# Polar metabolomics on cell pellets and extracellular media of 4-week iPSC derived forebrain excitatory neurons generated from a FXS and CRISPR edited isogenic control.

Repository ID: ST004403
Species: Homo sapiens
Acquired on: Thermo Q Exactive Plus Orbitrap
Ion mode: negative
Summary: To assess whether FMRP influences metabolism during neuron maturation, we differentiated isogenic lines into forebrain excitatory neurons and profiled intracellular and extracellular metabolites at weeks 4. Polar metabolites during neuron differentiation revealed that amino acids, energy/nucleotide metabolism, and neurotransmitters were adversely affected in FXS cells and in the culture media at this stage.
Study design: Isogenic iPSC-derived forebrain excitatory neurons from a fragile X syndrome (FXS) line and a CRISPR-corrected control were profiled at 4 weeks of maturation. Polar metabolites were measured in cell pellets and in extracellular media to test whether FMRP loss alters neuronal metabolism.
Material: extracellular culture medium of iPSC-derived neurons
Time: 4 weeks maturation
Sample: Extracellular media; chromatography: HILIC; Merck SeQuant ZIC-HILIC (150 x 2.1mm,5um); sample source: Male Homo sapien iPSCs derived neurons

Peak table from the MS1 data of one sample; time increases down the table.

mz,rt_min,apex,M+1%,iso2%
238.891,10.92,1.1e5,-,-
348.903,10.92,8.5e4,-,-
372.971,10.94,3.2e5,13,9
129.018,10.94,2.8e5,-,-
158.934,10.94,1.8e5,-,-
216.918,10.94,1.5e5,-,-
107.037,10.94,1.0e5,-,-
238.901,10.94,8.6e4,-,-
174.946,10.97,1.3e5,-,-
189.041,10.97,8.6e4,-,-
265.148,10.99,1.1e5,-,-
213.089,11.01,1.9e5,-,-
135.030,11.01,1.6e5,-,-
162.078,11.01,1.4e5,-,-
226.073,11.01,1.2e5,-,-
213.078,11.01,1.2e5,-,-
232.084,11.01,1.2e5,-,-
143.035,11.01,9.9e4,-,-
188.093,11.01,9.3e4,-,-
74.992,11.04,1.6e5,-,-
193.035,11.06,2.6e5,-,-
175.024,11.06,1.5e5,-,-
78.958,11.09,4.4e5,-,-
136.949,11.09,8.5e4,-,-
224.916,11.11,9.9e4,-,-
136.051,11.14,7.2e5,-,-
118.950,11.14,8.8e4,-,-
216.928,11.16,9.9e4,-,-
158.943,11.23,1.5e5,-,-
176.941,11.23,1.2e5,-,-
84.019,11.26,1.1e5,-,-
79.029,11.26,1.0e5,-,-
157.051,11.28,7.8e5,9,-
171.067,11.28,7.0e5,-,-
159.067,11.28,6.2e5,8,-
147.067,11.28,5.1e5,-,-
93.008,11.28,4.2e5,-,-
149.046,11.28,3.6e5,-,-
202.073,11.28,3.3e5,-,-
173.046,11.28,3.2e5,-,-
198.078,11.28,3.2e5,-,-
116.024,11.28,2.8e5,-,-
164.046,11.28,2.7e5,-,-
184.062,11.28,2.4e5,-,-
201.078,11.28,2.4e5,-,-
190.073,11.28,2.2e5,-,-
188.057,11.28,2.0e5,-,-
158.046,11.28,1.9e5,-,-
160.062,11.28,1.8e5,-,-
117.020,11.28,1.8e5,-,-
200.094,11.28,1.7e5,-,-
161.082,11.28,1.6e5,-,-
205.073,11.28,1.6e5,-,-
135.030,11.28,1.6e5,-,-
196.062,11.28,1.6e5,-,-
147.030,11.28,1.5e5,-,-
174.078,11.28,1.5e5,-,-
200.057,11.28,1.4e5,-,-
169.051,11.28,1.4e5,-,-
158.035,11.28,1.4e5,-,-
243.100,11.28,1.4e5,-,-
142.040,11.28,1.4e5,-,-
191.093,11.28,1.4e5,-,-
155.036,11.28,1.4e5,-,-
158.072,11.28,1.3e5,-,-
211.073,11.28,1.3e5,-,-
199.062,11.28,1.3e5,-,-
159.030,11.28,1.3e5,-,-
137.046,11.28,1.3e5,-,-
135.019,11.28,1.2e5,-,-
241.084,11.28,1.2e5,-,-
162.030,11.28,1.2e5,-,-
203.057,11.28,1.2e5,-,-
176.057,11.28,1.1e5,-,-
115.029,11.28,1.1e5,-,-
218.068,11.28,1.0e5,-,-
176.046,11.28,9.8e4,-,-
117.045,11.28,9.1e4,-,-
148.062,11.28,9.0e4,-,-
240.089,11.28,9.0e4,-,-
170.047,11.28,8.9e4,-,-
190.062,11.28,8.7e4,-,-
182.047,11.28,8.5e4,-,-
187.062,11.31,3.6e5,-,-
178.061,11.31,1.9e5,-,-
89.013,11.31,1.6e5,-,-
255.100,11.31,1.3e5,-,-
237.089,11.31,1.2e5,-,-
199.073,11.31,1.1e5,-,-
172.051,11.31,1.1e5,-,-
185.046,11.31,1.1e5,-,-
217.073,11.31,1.0e5,-,-
143.035,11.31,1.0e5,-,-
257.116,11.31,9.1e4,-,-
192.077,11.31,8.8e4,-,-
264.129,11.35,1.1e5,-,-
114.018,11.40,2.2e5,-,-
134.071,11.40,2.2e5,-,-
94.003,11.40,2.0e5,-,-
146.054,11.40,1.6e5,-,-
165.077,11.40,1.4e5,-,-
104.024,11.40,1.3e5,-,-
76.003,11.40,1.3e5,-,-
232.084,11.40,1.2e5,4,-
149.035,11.40,1.2e5,-,-
180.077,11.40,1.1e5,-,-
94.040,11.40,9.7e4,-,-
153.066,11.40,8.5e4,-,-
131.082,11.50,7.2e5,6,-
228.089,11.55,1.9e5,-,-
176.046,11.55,1.2e5,-,-
230.105,11.55,1.1e5,-,-
229.084,11.55,1.1e5,-,-
126.019,11.55,9.6e4,-,-
155.035,11.55,9.3e4,-,-
220.084,11.55,8.7e4,-,-
230.068,11.55,8.4e4,-,-
237.871,11.69,4.1e5,-,-
234.872,11.74,3.4e5,-,-
236.870,11.74,2.4e5,-,-
318.849,11.74,1.1e5,-,-
240.871,11.77,6.2e5,-,-
238.870,11.77,4.1e5,-,-
239.871,11.77,2.4e5,-,-
242.873,11.77,2.3e5,-,-
136.051,11.81,5.7e5,7,6
78.958,11.81,3.4e5,-,-
135.030,11.81,1.2e5,-,-
213.089,11.81,1.1e5,-,-
117.020,11.81,1.1e5,-,-
205.073,11.81,1.0e5,-,-
162.893,11.81,1.0e5,-,-
159.030,11.81,9.8e4,-,-
165.077,11.81,9.3e4,-,-
199.062,11.81,9.1e4,-,-
94.003,11.84,1.0e5,-,-
74.992,12.01,2.0e5,-,-
208.934,12.08,1.2e5,-,-
194.939,12.08,8.4e4,-,-
136.051,12.10,5.8e5,-,-
94.003,12.10,1.7e5,-,-
117.020,12.10,1.2e5,-,-
180.957,12.13,1.8e5,-,-
228.932,12.13,1.6e5,-,-
170.942,12.13,1.5e5,-,-
246.930,12.15,8.6e4,-,-
74.992,12.18,2.1e5,-,-
153.066,12.20,1.7e5,-,-
114.019,12.20,1.6e5,-,-
104.024,12.20,9.6e4,-,-
162.959,12.25,3.4e5,-,-
212.075,12.25,1.2e5,-,-
232.925,12.37,2.1e5,-,-
209.009,12.40,1.5e5,-,-
165.019,12.40,1.1e5,-,-
203.088,12.47,2.2e5,-,-
114.018,12.47,1.3e5,-,-
195.905,12.52,1.4e5,-,-
272.884,12.52,1.2e5,-,-
331.184,12.52,1.1e5,-,-
76.969,12.54,6.2e5,-,-
291.056,12.54,1.5e5,-,-
243.081,12.54,1.4e5,-,-
287.039,12.54,9.2e4,-,-
237.124,12.54,4.1e5,-,-
319.064,12.56,6.1e5,-,-
185.090,12.56,4.0e5,-,-
169.097,12.56,3.1e5,-,-
265.057,12.56,2.5e5,8,-
151.117,12.56,1.4e5,-,-
117.928,12.56,1.4e5,-,-
230.076,12.59,9.6e4,-,-
146.094,12.59,9.3e4,-,-
219.066,12.59,8.7e4,-,-
123.044,12.61,1.2e5,-,-
237.089,12.66,9.3e4,-,-
136.051,12.68,6.1e5,-,-
126.055,12.68,3.2e5,-,-
159.067,12.78,6.9e5,9,-
90.008,12.78,6.6e5,-,-
108.019,12.78,5.5e5,-,-
162.066,12.78,4.9e5,-,-
202.073,12.78,3.3e5,-,-
164.046,12.78,2.9e5,-,-
216.089,12.78,2.6e5,-,-
150.030,12.78,2.5e5,-,-
158.046,12.78,2.5e5,-,-
228.089,12.78,2.2e5,-,-
178.062,12.78,2.0e5,-,-
134.071,12.78,1.8e5,-,-
155.035,12.78,1.8e5,-,-
94.003,12.78,1.8e5,-,-
225.089,12.78,1.6e5,-,-
217.073,12.78,1.4e5,-,-
160.062,12.78,1.4e5,-,-
243.100,12.78,1.3e5,-,-
172.051,12.78,1.3e5,-,-
177.041,12.78,1.3e5,-,-
149.035,12.78,1.3e5,-,-
115.029,12.78,1.3e5,-,-
